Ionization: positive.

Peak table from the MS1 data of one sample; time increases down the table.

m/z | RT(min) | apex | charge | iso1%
247.128 | 2.05 | 1.3e4 | - | -
255.598 | 2.05 | 6.4e3 | - | -
201.123 | 2.05 | 5.9e3 | - | -
70.013 | 2.05 | 4.9e3 | - | -
631.286 | 2.05 | 4.1e3 | 2 | 57
566.766 | 2.05 | 4.0e3 | - | -
376.173 | 2.06 | 1.6e4 | - | -
358.160 | 2.06 | 4.4e3 | - | -
137.045 | 2.06 | 4.4e3 | - | -
479.226 | 2.06 | 4.2e3 | - | -
353.876 | 2.06 | 4.0e3 | 3 | 67
659.795 | 2.06 | 1.4e4 | 2 | 60
160.986 | 2.06 | 1.2e4 | - | -
452.851 | 2.06 | 8.1e3 | 3 | 56
311.124 | 2.06 | 6.9e3 | - | -
202.013 | 2.06 | 4.2e3 | - | -
365.238 | 2.07 | 8.0e3 | 2 | 44
295.129 | 2.07 | 1.6e4 | 1 | 14
539.797 | 2.08 | 1.2e4 | 2 | 51
372.851 | 2.08 | 6.2e3 | - | -
456.214 | 2.09 | 4.2e3 | - | -
328.180 | 2.09 | 7.5e3 | - | -
441.202 | 2.09 | 6.0e3 | 2 | 43
328.426 | 2.09 | 4.9e3 | - | -
221.656 | 2.10 | 7.7e3 | - | -
437.227 | 2.10 | 6.9e3 | 3 | 75
272.936 | 2.10 | 5.3e3 | - | -
384.182 | 2.10 | 4.8e3 | 2 | 50
387.669 | 2.10 | 4.3e3 | - | -
221.653 | 2.10 | 7.7e3 | - | -
316.185 | 2.10 | 4.0e3 | - | -
220.117 | 2.11 | 2.0e4 | - | -
281.147 | 2.11 | 1.5e4 | 2 | 26
195.121 | 2.11 | 6.7e3 | - | -
300.121 | 2.11 | 4.5e3 | - | -
320.854 | 2.11 | 4.1e3 | 3 | 68
242.097 | 2.11 | 6.9e3 | - | -
233.077 | 2.11 | 6.3e3 | - | -
557.327 | 2.11 | 5.8e3 | 1 | 36
561.285 | 2.11 | 5.7e3 | - | -
366.696 | 2.12 | 9.3e3 | - | -
512.238 | 2.12 | 4.4e3 | - | -
231.910 | 2.12 | 4.0e3 | - | -
367.197 | 2.12 | 7.7e3 | - | -
362.193 | 2.12 | 4.9e3 | - | -
367.704 | 2.13 | 7.0e3 | - | -
402.218 | 2.13 | 5.2e3 | - | -
489.938 | 2.13 | 4.4e3 | - | -
377.689 | 2.13 | 4.2e3 | - | -
252.074 | 2.13 | 1.3e4 | - | -
156.041 | 2.13 | 7.3e3 | - | -
185.023 | 2.13 | 6.7e3 | - | -
367.954 | 2.13 | 5.3e3 | - | -
301.696 | 2.13 | 4.4e3 | - | -
327.160 | 2.14 | 1.4e4 | 2 | 37
300.689 | 2.14 | 8.5e3 | 2 | 39
413.701 | 2.14 | 4.9e3 | - | -
342.183 | 2.14 | 4.7e3 | - | -
455.907 | 2.14 | 4.4e3 | - | -
406.200 | 2.15 | 2.1e4 | 2 | 40
456.244 | 2.15 | 9.5e3 | - | -
515.359 | 2.15 | 8.5e3 | - | -
283.788 | 2.15 | 7.2e3 | - | -
143.117 | 2.15 | 4.8e3 | - | -
171.112 | 2.15 | 4.4e3 | - | -
653.313 | 2.15 | 4.3e3 | - | -
475.734 | 2.15 | 2.3e4 | 2 | 45
450.262 | 2.15 | 1.7e4 | 2 | 41
345.249 | 2.15 | 1.5e4 | 1 | 17
476.234 | 2.15 | 1.2e4 | - | -
461.251 | 2.15 | 9.9e3 | 2 | 29
425.178 | 2.15 | 6.6e3 | 2 | 42
347.849 | 2.15 | 5.4e3 | 3 | 71
340.941 | 2.15 | 5.0e3 | - | -
405.704 | 2.15 | 4.7e3 | - | -
201.123 | 2.16 | 1.0e4 | - | -
229.118 | 2.16 | 6.9e3 | - | -
404.224 | 2.16 | 5.4e3 | 3 | 64
454.261 | 2.16 | 5.0e3 | 3 | 72
417.719 | 2.16 | 4.4e3 | 2 | 49
490.286 | 2.16 | 1.0e4 | - | -
322.685 | 2.16 | 5.9e3 | 2 | 40
367.712 | 2.16 | 5.0e3 | 2 | 51
129.102 | 2.16 | 4.4e3 | - | -
392.741 | 2.16 | 4.0e3 | 2 | 69
416.283 | 2.17 | 1.0e4 | 1 | 22
173.164 | 2.17 | 1.0e4 | - | -
263.154 | 2.17 | 7.6e3 | 2 | 37
389.238 | 2.17 | 5.0e3 | - | -
635.800 | 2.17 | 4.3e3 | 2 | 73
279.133 | 2.17 | 2.1e4 | - | -
333.210 | 2.17 | 9.1e3 | - | -
533.330 | 2.17 | 8.3e3 | - | -
453.192 | 2.17 | 5.9e3 | - | -
286.144 | 2.17 | 5.2e3 | - | -
584.803 | 2.17 | 4.4e3 | 2 | 58
267.668 | 2.17 | 4.2e3 | - | -
243.133 | 2.18 | 8.1e3 | - | -
126.989 | 2.18 | 4.3e3 | - | -
231.904 | 2.18 | 4.2e3 | - | -
390.540 | 2.18 | 9.5e3 | 3 | 45
557.340 | 2.18 | 6.3e3 | 1 | 32
489.267 | 2.19 | 1.0e4 | 2 | 47
346.198 | 2.19 | 5.4e3 | - | -
519.233 | 2.19 | 4.9e3 | - | -
349.145 | 2.19 | 4.6e3 | 2 | 49
345.945 | 2.19 | 4.6e3 | - | -
612.817 | 2.19 | 4.5e3 | - | -
508.243 | 2.19 | 4.4e3 | 2 | 61
421.531 | 2.19 | 4.1e3 | 3 | 51
302.414 | 2.19 | 4.0e3 | - | -
408.885 | 2.19 | 1.7e4 | 3 | 61
410.724 | 2.19 | 1.5e4 | 2 | 42
543.621 | 2.19 | 1.1e4 | 3 | 86
345.198 | 2.19 | 1.1e4 | 2 | 39
355.671 | 2.19 | 1.0e4 | 2 | 40
207.111 | 2.19 | 9.4e3 | - | -
407.966 | 2.19 | 5.0e3 | - | -
466.270 | 2.19 | 4.4e3 | - | -
421.714 | 2.19 | 4.1e3 | 2 | 62
231.907 | 2.19 | 4.1e3 | - | -
436.228 | 2.20 | 6.3e3 | 2 | 41
384.556 | 2.20 | 6.1e3 | - | -
408.223 | 2.20 | 4.6e3 | - | -
332.526 | 2.20 | 1.5e4 | 3 | 48
341.981 | 2.20 | 6.7e3 | - | -
427.222 | 2.20 | 6.7e3 | - | -
341.779 | 2.20 | 6.4e3 | - | -
351.517 | 2.20 | 6.0e3 | 3 | 60
374.200 | 2.21 | 1.3e4 | 2 | 30
374.450 | 2.21 | 8.9e3 | - | -
498.596 | 2.21 | 7.4e3 | 3 | 71
426.969 | 2.21 | 6.6e3 | 2 | 45
302.926 | 2.21 | 4.0e3 | - | -
378.455 | 2.22 | 2.3e4 | - | -
503.935 | 2.22 | 2.1e4 | 3 | 88
334.161 | 2.22 | 1.8e4 | 1 | 22
403.563 | 2.22 | 1.2e4 | 3 | 66
437.227 | 2.22 | 8.5e3 | 3 | 58
279.092 | 2.22 | 7.3e3 | - | -
387.692 | 2.22 | 5.6e3 | - | -
391.958 | 2.22 | 5.4e3 | - | -
297.169 | 2.22 | 1.8e4 | 2 | 34
482.759 | 2.22 | 1.4e4 | 2 | 53
417.455 | 2.22 | 6.4e3 | - | -
372.705 | 2.22 | 6.0e3 | - | -
516.584 | 2.22 | 4.5e3 | 3 | 92
755.398 | 2.22 | 4.1e3 | 2 | 95
387.939 | 2.22 | 4.0e3 | - | -
630.346 | 2.23 | 1.8e4 | 1 | 29
439.226 | 2.23 | 1.1e4 | - | -
430.228 | 2.23 | 5.6e3 | - | -
376.195 | 2.23 | 5.2e3 | 2 | 32
334.653 | 2.23 | 4.5e3 | - | -
256.459 | 2.23 | 1.5e4 | 3 | 37
356.205 | 2.23 | 1.1e4 | 2 | 39
312.122 | 2.23 | 1.0e4 | 2 | 33
302.686 | 2.23 | 8.9e3 | - | -
554.299 | 2.23 | 8.6e3 | 3 | 74
409.717 | 2.23 | 7.3e3 | - | -
213.159 | 2.23 | 7.1e3 | - | -
554.629 | 2.23 | 7.0e3 | - | -
472.756 | 2.23 | 6.2e3 | - | -
409.968 | 2.23 | 5.6e3 | - | -
302.195 | 2.24 | 2.2e4 | - | -
585.288 | 2.24 | 1.7e4 | - | -
391.693 | 2.24 | 6.6e3 | - | -
500.740 | 2.24 | 4.9e3 | - | -
427.215 | 2.24 | 9.6e3 | - | -
485.361 | 2.24 | 8.6e3 | 1 | 33
540.605 | 2.24 | 6.0e3 | 3 | 94
426.708 | 2.25 | 9.2e3 | - | -
438.721 | 2.25 | 8.3e3 | - | -
457.911 | 2.25 | 6.4e3 | 3 | 84
415.261 | 2.26 | 7.0e3 | - | -
532.285 | 2.26 | 6.5e3 | - | -
218.151 | 2.26 | 5.5e3 | - | -
424.225 | 2.26 | 5.3e3 | 3 | 75
303.161 | 2.26 | 5.0e3 | - | -
266.457 | 2.26 | 4.5e3 | - | -
323.199 | 2.26 | 4.3e3 | 2 | 50
586.338 | 2.26 | 1.6e4 | 2 | 61
380.207 | 2.26 | 9.7e3 | - | -
480.258 | 2.26 | 7.8e3 | 2 | 45
403.877 | 2.26 | 6.9e3 | 3 | 71
536.802 | 2.26 | 4.9e3 | - | -
229.152 | 2.27 | 1.2e4 | - | -
347.187 | 2.27 | 9.7e3 | 3 | 49
270.191 | 2.27 | 9.4e3 | - | -
520.278 | 2.27 | 8.7e3 | 2 | 52
139.018 | 2.27 | 8.4e3 | - | -
266.645 | 2.27 | 5.7e3 | - | -
304.179 | 2.27 | 4.6e3 | - | -
476.757 | 2.27 | 7.2e3 | 2 | 54
428.257 | 2.27 | 7.1e3 | - | -
318.175 | 2.27 | 6.2e3 | - | -
214.636 | 2.27 | 4.4e3 | - | -
255.945 | 2.28 | 1.1e4 | - | -
462.222 | 2.28 | 8.8e3 | - | -
273.955 | 2.28 | 6.4e3 | - | -
